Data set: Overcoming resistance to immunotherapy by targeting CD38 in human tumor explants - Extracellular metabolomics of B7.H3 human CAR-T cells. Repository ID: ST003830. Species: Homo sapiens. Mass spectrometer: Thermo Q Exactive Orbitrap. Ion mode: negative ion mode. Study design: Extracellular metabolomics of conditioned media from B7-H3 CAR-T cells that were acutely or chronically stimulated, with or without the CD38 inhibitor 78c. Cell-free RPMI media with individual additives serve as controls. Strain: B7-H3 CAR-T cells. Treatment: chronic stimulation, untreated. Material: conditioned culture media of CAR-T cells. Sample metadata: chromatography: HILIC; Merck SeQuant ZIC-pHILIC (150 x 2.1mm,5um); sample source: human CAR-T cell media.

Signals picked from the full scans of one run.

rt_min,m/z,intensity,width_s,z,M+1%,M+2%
9.43,348.062,7.2e5,13,-,-,-
9.43,473.162,6.8e5,8,-,-,-
9.43,323.072,6.1e5,7,-,-,-
9.43,278.051,4.9e5,11,-,-,-
9.43,318.051,3.8e5,9,-,-,-
9.43,307.030,3.0e5,23,-,-,-
9.43,273.042,2.6e5,10,-,-,-
9.45,153.028,2.3e6,11,-,-,-
9.45,374.041,2.1e6,10,-,-,-
9.45,285.081,1.5e6,9,-,-,-
9.45,346.046,8.0e5,9,-,-,-
9.45,175.049,7.3e5,11,-,-,-
9.45,322.021,6.1e5,8,-,-,-
9.45,111.020,5.7e5,15,-,-,-
9.45,357.026,5.7e5,8,-,-,-
9.45,391.051,5.1e5,9,-,-,-
9.45,175.011,4.9e5,7,-,-,-
9.45,189.004,4.9e5,14,-,-,-
9.45,174.997,4.5e5,9,-,-,-
9.45,200.024,3.9e5,13,-,-,-
9.45,442.120,3.5e5,6,-,-,-
9.45,393.048,3.3e5,9,-,-,-
9.45,429.048,2.9e5,8,-,-,-
9.45,117.036,2.7e5,32,-,-,-
9.45,255.113,2.6e5,9,-,-,-
9.45,328.052,2.4e5,14,-,-,-
9.47,339.057,1.9e6,13,1,14,-
9.47,329.060,1.6e6,9,1,15,-
9.47,201.021,1.6e6,9,-,-,-
9.47,253.002,8.2e5,15,-,-,-
9.47,335.042,7.1e5,11,-,-,-
9.47,132.043,7.0e5,10,-,-,-
9.47,437.019,5.4e5,8,-,-,-
9.47,333.027,4.5e5,28,-,-,-
9.47,377.053,3.2e5,10,-,-,-
9.47,278.042,3.1e5,10,-,-,-
9.49,316.035,2.0e6,11,-,-,-
9.49,373.039,1.7e6,8,-,-,-
9.49,356.975,9.8e5,17,-,-,-
9.49,278.002,7.0e5,13,-,-,-
9.49,222.042,6.3e5,9,-,-,-
9.49,365.036,5.4e5,14,-,-,-
9.49,372.030,4.9e5,9,-,-,-
9.49,123.056,4.7e5,53,-,-,-
9.49,163.113,4.7e5,25,-,-,-
9.49,148.043,4.4e5,23,-,-,-
9.49,323.028,4.0e5,11,-,-,-
9.49,325.041,3.6e5,17,-,-,-
9.49,157.050,3.0e5,31,-,-,-
9.49,227.999,2.5e5,13,-,-,-
9.49,169.002,2.5e5,8,-,-,-
9.51,309.080,8.6e5,25,-,-,-
9.51,123.902,6.1e5,28,-,-,-
9.51,112.988,5.0e5,6,-,-,-
9.51,345.063,3.3e5,6,-,-,-
9.51,507.079,2.8e5,9,-,-,-
9.51,350.049,2.5e5,11,-,-,-
9.51,254.015,2.5e5,22,-,-,-
9.53,452.095,1.1e6,16,-,-,-
9.53,337.077,6.2e5,12,-,-,-
9.53,174.963,5.8e5,8,-,-,-
9.53,197.006,5.2e5,10,-,-,-
9.53,234.991,2.8e5,15,-,-,-
9.53,319.037,2.6e5,8,-,-,-
9.55,353.072,3.0e5,7,-,-,-
9.57,309.046,7.5e5,21,-,-,-
9.57,577.233,3.6e5,18,-,-,-
9.57,432.923,2.9e5,13,-,-,-
9.57,336.057,2.6e5,17,-,-,-
9.60,349.041,5.0e5,18,-,-,-
9.60,201.099,4.4e5,12,-,-,-
9.62,866.356,6.6e5,17,2,87,-
9.62,385.062,5.4e5,13,-,-,-
9.62,577.567,4.3e5,16,-,-,-
9.62,580.258,3.7e5,36,-,-,-
9.62,247.081,3.0e5,7,-,-,-
9.62,432.673,2.6e5,15,-,-,-
9.64,166.054,7.4e5,91,-,-,-
9.64,194.045,5.3e5,13,-,-,-
9.64,258.920,4.3e5,14,-,-,-
9.66,114.056,2.1e6,70,-,-,-
9.66,265.082,1.9e6,13,-,-,-
9.66,324.093,1.3e6,13,1,15,-
9.66,345.936,3.5e5,13,-,-,-
9.68,177.040,2.0e6,10,-,-,-
9.68,251.040,8.1e5,24,-,-,-
9.68,243.062,6.1e5,14,-,-,-
9.68,291.071,4.4e5,12,-,-,-
9.68,189.051,2.7e5,12,-,-,-
9.70,337.041,9.1e5,29,-,-,-
9.70,193.035,7.3e5,17,-,-,-
9.70,232.924,5.2e5,14,-,-,-
9.70,258.070,3.1e5,6,-,-,-
9.70,332.975,2.8e5,13,-,-,-
9.72,133.014,2.3e6,37,-,-,-
9.72,201.040,1.2e6,15,-,-,-
9.72,127.003,1.2e6,39,-,-,-
9.72,231.059,1.2e6,7,-,-,-
9.72,209.030,1.2e6,16,-,-,-
9.72,257.033,1.1e6,9,-,-,-
